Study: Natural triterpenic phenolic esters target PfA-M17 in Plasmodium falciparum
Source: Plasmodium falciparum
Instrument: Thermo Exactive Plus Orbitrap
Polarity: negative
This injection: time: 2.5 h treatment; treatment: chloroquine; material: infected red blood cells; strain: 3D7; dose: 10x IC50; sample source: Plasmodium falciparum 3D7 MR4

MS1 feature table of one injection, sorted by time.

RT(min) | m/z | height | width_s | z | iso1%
2.75 | 261.180 | 8.4e5 | 5 | 1 | 13
2.75 | 155.001 | 4.8e5 | 2 | - | -
2.77 | 181.069 | 1.1e6 | 2 | - | -
2.78 | 87.044 | 3.5e6 | 7 | - | -
2.80 | 333.141 | 8.5e5 | 7 | 1 | 18
2.81 | 311.160 | 5.1e5 | 6 | - | -
2.83 | 383.120 | 7.7e5 | 5 | 1 | 18
2.83 | 361.139 | 5.3e5 | 6 | 1 | 22
2.85 | 217.002 | 1.3e6 | 4 | - | -
2.85 | 276.053 | 4.4e5 | 8 | 1 | 11
2.86 | 262.068 | 1.8e6 | 8 | 1 | 12
2.90 | 87.045 | 3.3e6 | 2 | - | -
2.98 | 87.044 | 3.5e6 | 4 | - | -
2.98 | 217.033 | 1.3e6 | 8 | 1 | 8
3.00 | 87.044 | 3.6e6 | 2 | - | -
3.04 | 223.019 | 1.1e6 | 12 | - | -
3.07 | 87.044 | 3.7e6 | 6 | - | -
3.09 | 87.044 | 3.6e6 | 4 | - | -
3.11 | 135.031 | 1.5e6 | 3 | - | -
3.11 | 130.087 | 6.9e5 | 3 | - | -
3.11 | 156.990 | 4.2e5 | 31 | - | -
3.12 | 87.045 | 3.7e6 | 3 | - | -
3.16 | 87.044 | 3.8e6 | 6 | 1 | 5
3.17 | 116.928 | 1.3e6 | 5 | - | -
3.19 | 201.024 | 5.9e5 | 113 | 1 | 7
3.21 | 155.001 | 7.5e5 | 3 | - | -
3.23 | 223.019 | 1.3e6 | 30 | - | -
3.23 | 237.090 | 4.6e5 | 39 | - | -
3.23 | 232.974 | 4.3e5 | 46 | 1 | 7
3.23 | 305.021 | 3.9e5 | 35 | - | -
3.26 | 87.045 | 3.7e6 | 2 | - | -
3.26 | 116.928 | 1.3e6 | 6 | - | -
3.26 | 155.001 | 8.0e5 | 20 | - | -
3.28 | 87.044 | 3.7e6 | 4 | - | -
3.30 | 299.004 | 4.1e5 | 41 | 1 | 11
3.31 | 217.002 | 2.1e6 | 33 | - | -
3.31 | 116.928 | 1.2e6 | 8 | - | -
3.33 | 249.977 | 6.0e5 | 116 | - | -
3.34 | 87.045 | 3.7e6 | 3 | - | -
3.36 | 87.044 | 3.7e6 | 4 | - | -
3.39 | 189.051 | 1.2e6 | 10 | 1 | 7
3.39 | 134.046 | 3.8e5 | 6 | 1 | 6
3.47 | 87.044 | 3.6e6 | 6 | - | -
3.50 | 87.044 | 3.5e6 | 3 | - | -
3.50 | 373.207 | 6.3e5 | 9 | 1 | 18
3.52 | 87.044 | 3.5e6 | 5 | - | -
3.52 | 253.085 | 3.2e6 | 6 | 1 | 9
3.52 | 146.045 | 2.9e6 | 2 | - | -
3.52 | 335.088 | 4.2e5 | 8 | 1 | 12
3.54 | 128.035 | 5.7e5 | 2 | - | -
3.58 | 250.029 | 5.9e5 | 7 | 1 | 8
3.61 | 168.027 | 1.0e6 | 6 | - | -
3.62 | 228.048 | 2.4e6 | 11 | - | -
3.62 | 354.149 | 1.7e6 | 7 | 1 | 19
3.62 | 378.193 | 1.6e6 | 6 | 1 | 19
3.62 | 148.049 | 1.3e6 | 6 | - | -
3.63 | 87.044 | 3.1e6 | 4 | - | -
3.63 | 155.001 | 3.9e5 | 15 | - | -
3.64 | 116.928 | 1.9e6 | 6 | - | -
3.64 | 102.055 | 7.2e5 | 3 | - | -
3.65 | 337.061 | 7.7e5 | 24 | - | -
3.66 | 116.928 | 1.9e6 | 5 | - | -
3.66 | 160.935 | 5.1e5 | 6 | - | -
3.67 | 219.061 | 5.5e5 | 4 | 1 | 10
3.68 | 160.934 | 4.9e5 | 34 | - | -
3.70 | 484.113 | 4.0e5 | 17 | - | -
3.71 | 102.055 | 1.3e6 | 5 | - | -
3.71 | 219.061 | 5.9e5 | 6 | 1 | 9
3.72 | 148.049 | 2.0e6 | 6 | - | -
3.73 | 116.928 | 1.3e6 | 4 | - | -
3.73 | 146.093 | 5.9e5 | 3 | - | -
3.74 | 87.044 | 3.0e6 | 3 | - | -
3.74 | 331.044 | 3.9e5 | 15 | - | -
3.75 | 87.044 | 3.2e6 | 10 | - | -
3.75 | 102.055 | 1.5e6 | 3 | 1 | 5
3.75 | 245.970 | 6.3e5 | 12 | 1 | 5
3.76 | 244.021 | 4.5e5 | 12 | 1 | 9
3.77 | 141.016 | 1.6e6 | 5 | - | -
3.79 | 141.016 | 1.6e6 | 5 | - | -
3.81 | 102.056 | 1.0e6 | 3 | - | -
3.83 | 146.048 | 1.4e6 | 9 | 1 | 4
3.83 | 102.055 | 1.2e6 | 7 | - | -
3.85 | 217.002 | 6.9e5 | 5 | - | -
3.88 | 102.055 | 5.9e5 | 7 | - | -
3.88 | 244.012 | 4.0e5 | 15 | - | -
3.90 | 141.016 | 3.1e6 | 7 | - | -
3.91 | 155.001 | 5.5e5 | 4 | - | -
3.92 | 168.027 | 1.0e6 | 14 | - | -
3.92 | 132.029 | 7.8e5 | 2 | - | -
3.96 | 141.016 | 3.8e6 | 4 | - | -
3.96 | 132.029 | 2.9e6 | 4 | - | -
3.96 | 250.029 | 4.8e5 | 10 | 1 | 10
3.97 | 137.040 | 5.4e5 | 3 | - | -
3.99 | 217.002 | 1.4e6 | 14 | - | -
3.99 | 155.001 | 6.5e5 | 10 | - | -
3.99 | 223.019 | 3.8e5 | 11 | 1 | 9
4.00 | 141.016 | 3.8e6 | 19 | - | -
4.00 | 88.040 | 4.8e5 | 3 | - | -
4.00 | 354.149 | 4.1e5 | 8 | 1 | 21
4.01 | 137.040 | 1.8e6 | 2 | - | -
4.01 | 318.172 | 5.9e5 | 14 | 1 | 19
4.02 | 115.003 | 4.7e5 | 3 | - | -
4.03 | 301.064 | 6.9e5 | 8 | 1 | 10
4.03 | 229.081 | 6.2e5 | 3 | - | -
4.04 | 87.044 | 3.1e6 | 6 | 1 | 5
4.05 | 137.040 | 3.0e6 | 2 | - | -
4.06 | 214.032 | 1.5e6 | 5 | - | -
4.06 | 219.042 | 3.8e5 | 24 | - | -
4.08 | 137.040 | 4.1e6 | 5 | - | -
4.08 | 88.040 | 1.4e6 | 2 | - | -
4.10 | 147.048 | 4.4e5 | 7 | - | -
4.11 | 119.016 | 4.0e5 | 6 | - | -
4.12 | 155.001 | 4.4e5 | 2 | - | -
4.15 | 88.040 | 2.3e6 | 7 | 1 | 4
4.16 | 115.003 | 1.7e6 | 8 | 1 | 5
4.16 | 292.059 | 1.4e6 | 12 | 1 | 5
4.16 | 114.019 | 5.5e5 | 8 | 1 | 6
4.17 | 287.048 | 3.3e6 | 12 | - | -
4.17 | 88.040 | 2.5e6 | 4 | 1 | 3
4.17 | 119.016 | 4.8e5 | 8 | - | -
4.18 | 133.033 | 2.8e6 | 4 | 1 | 15
4.19 | 265.066 | 4.8e5 | 10 | - | -
4.20 | 133.033 | 3.0e6 | 12 | - | -
4.21 | 229.082 | 3.3e6 | 13 | 1 | 11
4.22 | 88.040 | 2.1e6 | 6 | - | -
4.22 | 217.002 | 7.8e5 | 5 | - | -
4.25 | 137.040 | 4.2e6 | 4 | - | -
4.25 | 87.045 | 2.8e6 | 4 | - | -
4.28 | 87.044 | 3.0e6 | 3 | - | -
4.28 | 214.032 | 1.7e6 | 20 | 1 | 8
4.29 | 155.001 | 5.7e5 | 13 | - | -
4.31 | 87.044 | 2.9e6 | 3 | - | -
4.33 | 137.040 | 1.6e6 | 2 | - | -
4.33 | 171.040 | 6.2e5 | 11 | 1 | 8
4.33 | 189.051 | 4.3e5 | 9 | 1 | 7
4.34 | 88.040 | 6.4e5 | 2 | - | -
4.35 | 87.045 | 3.1e6 | 3 | - | -
4.36 | 243.097 | 7.0e5 | 14 | 1 | 11
4.37 | 146.045 | 1.1e6 | 2 | - | -
4.37 | 137.040 | 1.1e6 | 2 | - | -
4.39 | 87.044 | 3.1e6 | 3 | - | -
4.45 | 87.044 | 3.1e6 | 3 | - | -
4.45 | 246.072 | 6.1e5 | 14 | 1 | 10
4.52 | 116.928 | 6.8e5 | 35 | - | -
4.57 | 132.029 | 1.8e6 | 3 | - | -
4.57 | 155.001 | 7.9e5 | 3 | - | -
4.60 | 87.045 | 3.1e6 | 3 | - | -
4.61 | 146.045 | 6.8e5 | 33 | - | -
4.63 | 87.044 | 3.4e6 | 4 | 1 | 5
4.68 | 132.030 | 9.4e5 | 3 | - | -
4.68 | 155.001 | 8.3e5 | 4 | - | -
4.68 | 96.969 | 3.9e5 | 5 | - | -
4.69 | 87.044 | 3.4e6 | 4 | - | -
4.71 | 87.045 | 3.4e6 | 3 | - | -
4.73 | 96.969 | 4.1e5 | 6 | - | -
4.75 | 87.044 | 3.5e6 | 5 | - | -
4.75 | 155.001 | 8.7e5 | 12 | - | -
4.77 | 155.001 | 8.2e5 | 3 | - | -
4.81 | 87.045 | 3.2e6 | 3 | - | -
4.81 | 96.969 | 3.7e5 | 6 | - | -
4.83 | 87.044 | 3.4e6 | 7 | - | -
4.90 | 87.044 | 3.3e6 | 4 | - | -
4.91 | 87.045 | 3.1e6 | 3 | - | -
4.94 | 87.044 | 3.3e6 | 4 | - | -
4.96 | 155.001 | 7.7e5 | 3 | - | -
5.01 | 87.044 | 3.4e6 | 3 | - | -
5.01 | 96.969 | 3.7e5 | 4 | - | -
5.03 | 333.058 | 4.1e5 | 6 | 1 | 10
5.04 | 299.004 | 4.3e5 | 98 | 1 | 10
5.10 | 116.928 | 5.8e5 | 12 | - | -
5.17 | 258.037 | 5.7e5 | 11 | 1 | 8
5.17 | 272.087 | 4.3e5 | 14 | 1 | 11
5.18 | 241.011 | 3.1e6 | 11 | 1 | 7
5.23 | 290.098 | 4.6e5 | 15 | 1 | 12
5.27 | 201.024 | 7.2e5 | 170 | - | -
5.30 | 116.928 | 5.4e5 | 9 | - | -
5.31 | 217.002 | 2.8e6 | 108 | - | -
5.43 | 158.118 | 4.8e5 | 92 | - | -
5.44 | 155.001 | 7.7e5 | 3 | - | -
5.45 | 223.019 | 8.4e5 | 102 | - | -
5.49 | 249.977 | 1.1e6 | 164 | - | -
5.50 | 314.977 | 4.2e5 | 59 | - | -
5.51 | 155.001 | 7.5e5 | 3 | - | -
5.54 | 116.928 | 5.5e5 | 18 | - | -
5.58 | 267.071 | 4.0e5 | 14 | 1 | 10
5.67 | 195.050 | 3.3e6 | 5 | - | -
5.72 | 116.928 | 5.7e5 | 6 | - | -
5.77 | 116.928 | 5.5e5 | 9 | - | -
5.77 | 427.074 | 4.0e5 | 17 | 1 | 14
5.78 | 447.060 | 5.7e5 | 17 | 1 | 13
5.80 | 196.053 | 4.8e5 | 17 | 1 | 3
5.80 | 277.052 | 4.3e5 | 18 | 1 | 10
5.88 | 116.928 | 5.8e5 | 2 | - | -
5.92 | 116.928 | 5.1e5 | 2 | - | -
5.94 | 164.071 | 9.3e5 | 2 | - | -
5.95 | 232.974 | 3.6e6 | 88 | 1 | 7
5.95 | 116.928 | 5.0e5 | 17 | - | -
6.02 | 179.055 | 9.3e5 | 9 | - | -
6.06 | 246.073 | 1.4e6 | 9 | 1 | 13
6.18 | 141.016 | 3.6e6 | 9 | - | -
6.18 | 158.118 | 5.0e5 | 21 | - | -
6.19 | 247.092 | 6.8e5 | 9 | - | -
6.23 | 87.045 | 3.1e6 | 3 | - | -
6.24 | 267.072 | 4.1e5 | 4 | - | -
6.25 | 87.044 | 3.2e6 | 4 | - | -
6.26 | 141.016 | 3.4e6 | 3 | - | -
6.28 | 141.016 | 3.9e6 | 13 | - | -
6.28 | 87.044 | 3.1e6 | 4 | - | -
6.29 | 217.002 | 1.8e6 | 60 | - | -
6.30 | 116.928 | 3.8e5 | 6 | - | -
6.39 | 87.044 | 3.2e6 | 10 | - | -
6.41 | 547.118 | 7.8e5 | 8 | 1 | 17
6.47 | 269.074 | 5.4e5 | 7 | 1 | 12
6.48 | 87.044 | 3.2e6 | 4 | - | -
6.48 | 176.055 | 4.1e5 | 7 | 1 | 6
6.50 | 141.016 | 3.7e6 | 3 | - | -
6.54 | 87.044 | 3.2e6 | 4 | - | -
6.54 | 304.113 | 1.5e6 | 6 | 1 | 12
6.57 | 141.016 | 3.9e6 | 8 | - | -
6.59 | 87.045 | 3.3e6 | 3 | - | -
6.60 | 141.016 | 4.0e6 | 2 | - | -
6.60 | 245.042 | 7.5e5 | 6 | 1 | 7
6.63 | 211.000 | 8.9e5 | 6 | 1 | 6
6.64 | 141.016 | 4.2e6 | 5 | - | -
6.64 | 87.044 | 3.4e6 | 5 | - | -
6.74 | 87.045 | 3.1e6 | 4 | - | -
6.78 | 87.044 | 3.5e6 | 11 | - | -
6.79 | 206.084 | 1.5e6 | 5 | 1 | 8
6.90 | 87.044 | 3.6e6 | 11 | - | -
6.91 | 158.118 | 1.1e6 | 3 | - | -
6.95 | 247.092 | 1.3e6 | 12 | 1 | 10
6.95 | 285.253 | 4.1e5 | 7 | 1 | 16
6.96 | 158.118 | 1.2e6 | 12 | 1 | 9
6.96 | 264.159 | 3.8e5 | 6 | 1 | 15
6.97 | 274.201 | 6.1e5 | 34 | - | -
7.01 | 383.112 | 1.2e6 | 5 | 1 | 14
7.03 | 87.045 | 3.9e6 | 4 | - | -
7.04 | 304.113 | 6.6e5 | 9 | 1 | 12
7.04 | 467.032 | 4.2e5 | 7 | 1 | 11
7.05 | 202.144 | 1.4e6 | 7 | 1 | 11
7.07 | 87.045 | 4.0e6 | 2 | - | -
7.08 | 96.969 | 9.0e5 | 3 | - | -
7.09 | 304.228 | 6.3e5 | 3 | 1 | 14
7.09 | 269.186 | 4.7e5 | 4 | 1 | 14
7.09 | 160.841 | 4.3e5 | 4 | - | -
7.09 | 162.838 | 4.2e5 | 4 | - | -
7.09 | 286.164 | 4.1e5 | 4 | 1 | 17
7.09 | 226.144 | 3.9e5 | 188 | 1 | 15
7.10 | 188.128 | 1.0e6 | 4 | 1 | 10
7.10 | 197.807 | 8.8e5 | 2 | - | -
7.10 | 280.184 | 8.4e5 | 3 | 1 | 10
7.10 | 195.810 | 6.8e5 | 2 | - | -
7.10 | 262.120 | 5.0e5 | 4 | 1 | 14
7.10 | 229.191 | 4.3e5 | 4 | 1 | 16
7.10 | 199.804 | 4.2e5 | 2 | - | -
7.10 | 279.183 | 3.9e5 | 6 | - | -
7.11 | 132.945 | 1.5e6 | 2 | - | -
7.11 | 154.927 | 9.5e5 | 3 | - | -
7.11 | 172.133 | 9.4e5 | 4 | 1 | 10
7.11 | 265.167 | 6.6e5 | 4 | 1 | 19
7.11 | 250.156 | 4.7e5 | 4 | 1 | 10
7.11 | 211.073 | 3.8e5 | 8 | - | -
7.12 | 178.972 | 1.6e6 | 4 | - | -
7.12 | 134.943 | 9.3e5 | 2 | - | -
7.13 | 140.976 | 1.8e6 | 4 | - | -
7.13 | 314.904 | 1.5e6 | 3 | - | -
7.13 | 216.927 | 1.4e6 | 3 | - | -
7.13 | 174.946 | 4.1e5 | 7 | - | -
7.14 | 412.880 | 1.4e6 | 4 | - | -
7.15 | 196.893 | 7.5e5 | 5 | - | -
7.15 | 510.856 | 7.1e5 | 4 | - | -
7.15 | 608.833 | 4.7e5 | 3 | - | -
7.16 | 98.973 | 2.0e6 | 3 | - | -
7.17 | 116.928 | 4.3e5 | 50 | - | -
7.18 | 122.965 | 5.3e5 | 5 | - | -
7.19 | 156.990 | 3.4e6 | 3 | - | -
7.19 | 140.976 | 2.2e6 | 3 | - | -
7.19 | 97.974 | 8.6e5 | 3 | - | -
7.19 | 139.979 | 7.6e5 | 5 | - | -
7.19 | 119.034 | 6.9e5 | 20 | - | -
7.19 | 220.942 | 4.9e5 | 6 | - | -
7.20 | 537.736 | 4.1e5 | 5 | - | -
7.21 | 158.924 | 1.9e6 | 6 | - | -
7.21 | 195.949 | 1.5e6 | 6 | 1 | 9
7.21 | 194.558 | 6.7e5 | 5 | - | -
7.21 | 177.939 | 4.5e5 | 3 | - | -
7.21 | 684.827 | 2.9e6 | 6 | - | -
7.21 | 782.803 | 8.4e5 | 5 | - | -
7.23 | 194.941 | 3.5e6 | 9 | - | -
7.23 | 176.932 | 1.0e6 | 3 | - | -
7.23 | 194.953 | 8.4e5 | 3 | - | -
7.23 | 195.021 | 7.4e5 | 3 | - | -
7.23 | 194.966 | 6.9e5 | 6 | - | -
7.23 | 390.887 | 4.0e5 | 7 | - | -
7.24 | 194.927 | 7.5e5 | 6 | - | -
7.25 | 258.156 | 1.2e6 | 2 | - | -
7.26 | 200.096 | 9.3e5 | 3 | - | -
7.26 | 250.156 | 4.1e5 | 7 | 1 | 10
7.26 | 214.112 | 3.9e5 | 7 | - | -
7.28 | 195.809 | 2.5e6 | 2 | - | -
7.28 | 199.804 | 1.7e6 | 2 | - | -
7.28 | 141.016 | 4.7e5 | 3 | - | -
7.28 | 265.167 | 4.4e5 | 7 | 1 | 17
7.30 | 200.096 | 4.0e6 | 2 | - | -
7.30 | 134.894 | 1.5e6 | 2 | - | -
7.30 | 204.091 | 4.7e5 | 2 | - | -
7.31 | 197.807 | 3.8e6 | 7 | 1 | 2
7.31 | 195.810 | 3.0e6 | 5 | - | -
7.31 | 177.039 | 4.9e5 | 5 | 1 | 7
7.31 | 136.891 | 4.8e5 | 4 | - | -
7.31 | 201.801 | 4.2e5 | 6 | - | -
7.32 | 134.894 | 1.6e6 | 4 | - | -
7.33 | 204.091 | 8.4e5 | 29 | - | -
7.33 | 141.016 | 6.5e5 | 5 | 1 | 6
7.33 | 314.904 | 5.2e5 | 9 | - | -
7.33 | 412.880 | 4.8e5 | 7 | - | -
7.34 | 216.927 | 5.5e5 | 13 | - | -
7.35 | 154.927 | 8.8e5 | 9 | - | -
7.38 | 259.021 | 3.4e6 | 5 | 1 | 7
7.38 | 356.997 | 9.2e5 | 5 | 1 | 6
7.38 | 304.113 | 5.4e5 | 5 | 1 | 11
7.39 | 87.044 | 3.4e6 | 7 | - | -
7.40 | 141.016 | 5.3e5 | 8 | - | -
7.42 | 92.927 | 4.3e5 | 7 | - | -
7.47 | 87.044 | 3.5e6 | 2 | - | -
7.50 | 146.045 | 2.3e6 | 5 | 1 | 6
7.50 | 92.927 | 5.1e5 | 4 | - | -
7.51 | 96.969 | 3.8e6 | 2 | - | -
7.53 | 96.969 | 3.5e6 | 2 | - | -
7.53 | 87.044 | 3.4e6 | 2 | - | -
7.55 | 92.927 | 5.9e5 | 6 | - | -
7.55 | 144.034 | 5.6e5 | 14 | - | -
7.55 | 199.804 | 4.6e5 | 5 | - | -
7.55 | 255.097 | 3.9e5 | 17 | - | -
7.55 | 253.100 | 3.9e5 | 18 | - | -
7.55 | 146.031 | 3.8e5 | 17 | 1 | 5
7.55 | 94.924 | 3.8e5 | 8 | - | -
7.60 | 260.153 | 2.1e6 | 13 | 1 | 14
7.61 | 157.024 | 7.8e5 | 4 | - | -
7.64 | 144.034 | 5.4e5 | 3 | - | -
7.64 | 90.027 | 4.0e5 | 2 | - | -
7.64 | 125.000 | 3.8e5 | 2 | - | -
7.65 | 157.024 | 8.5e5 | 5 | 1 | 6
7.67 | 128.034 | 4.5e5 | 3 | - | -
7.69 | 125.000 | 3.4e6 | 4 | 1 | 4
7.69 | 197.807 | 2.4e6 | 4 | 1 | 3
7.69 | 146.982 | 2.0e6 | 5 | 1 | 4
7.69 | 195.810 | 1.8e6 | 4 | 1 | 3
7.69 | 194.945 | 1.1e6 | 24 | - | -
7.69 | 119.034 | 8.7e5 | 66 | 1 | 5
7.69 | 179.055 | 7.2e5 | 3 | - | -
7.70 | 132.945 | 2.0e6 | 12 | - | -
7.70 | 187.000 | 1.3e6 | 4 | - | -
7.70 | 201.037 | 1.0e6 | 3 | 1 | 7
7.70 | 229.010 | 5.4e5 | 11 | 1 | 5
7.71 | 171.026 | 2.2e6 | 4 | 1 | 5
7.71 | 134.894 | 1.1e6 | 15 | - | -
7.71 | 134.943 | 6.5e5 | 26 | - | -
7.71 | 94.980 | 5.6e5 | 4 | - | -
7.72 | 289.031 | 4.8e5 | 13 | 1 | 9
7.74 | 164.011 | 3.6e6 | 5 | 1 | 6
7.74 | 155.001 | 1.3e6 | 25 | 1 | 3
7.76 | 129.038 | 3.9e6 | 3 | 1 | 2
7.76 | 144.029 | 1.6e6 | 5 | 1 | 6
7.76 | 126.019 | 9.1e5 | 5 | 1 | 7
7.76 | 226.011 | 8.4e5 | 5 | 1 | 6
7.76 | 185.993 | 8.1e5 | 5 | - | -
7.76 | 210.037 | 6.0e5 | 5 | - | -
7.77 | 103.039 | 2.1e6 | 6 | - | -
7.78 | 216.091 | 2.9e6 | 40 | 1 | 9
7.78 | 250.156 | 6.0e5 | 37 | - | -
7.85 | 218.088 | 2.0e6 | 32 | - | -
7.85 | 116.972 | 1.7e6 | 9 | - | -
7.85 | 92.927 | 1.3e6 | 12 | - | -
7.85 | 206.982 | 5.2e5 | 8 | - | -
7.86 | 94.924 | 9.6e5 | 13 | - | -
7.86 | 268.982 | 9.1e5 | 8 | - | -
7.86 | 343.018 | 4.7e5 | 6 | - | -
7.88 | 132.946 | 1.7e6 | 18 | - | -
7.88 | 228.964 | 9.0e5 | 8 | - | -
7.88 | 253.008 | 6.5e5 | 8 | - | -
7.89 | 284.154 | 8.8e5 | 46 | - | -
7.89 | 217.047 | 3.9e5 | 56 | - | -
7.90 | 116.972 | 1.9e6 | 3 | - | -
7.90 | 321.230 | 9.5e5 | 42 | - | -
7.90 | 127.001 | 6.3e5 | 7 | - | -
7.90 | 272.154 | 4.5e5 | 43 | 1 | 15
7.90 | 159.102 | 4.3e5 | 78 | - | -
7.91 | 265.167 | 8.4e5 | 48 | - | -
7.91 | 252.172 | 8.1e5 | 47 | 1 | 13
7.91 | 287.050 | 5.8e5 | 5 | 1 | 10
7.91 | 286.151 | 5.5e5 | 45 | - | -
7.94 | 94.925 | 1.0e6 | 7 | - | -
7.94 | 267.064 | 5.9e5 | 15 | - | -
7.95 | 156.924 | 8.5e5 | 38 | - | -
7.95 | 147.029 | 6.2e5 | 6 | 1 | 6
7.95 | 216.927 | 3.9e5 | 28 | - | -
7.95 | 266.151 | 3.7e5 | 68 | - | -
7.96 | 92.927 | 1.6e6 | 6 | - | -
7.98 | 154.927 | 2.6e6 | 17 | - | -
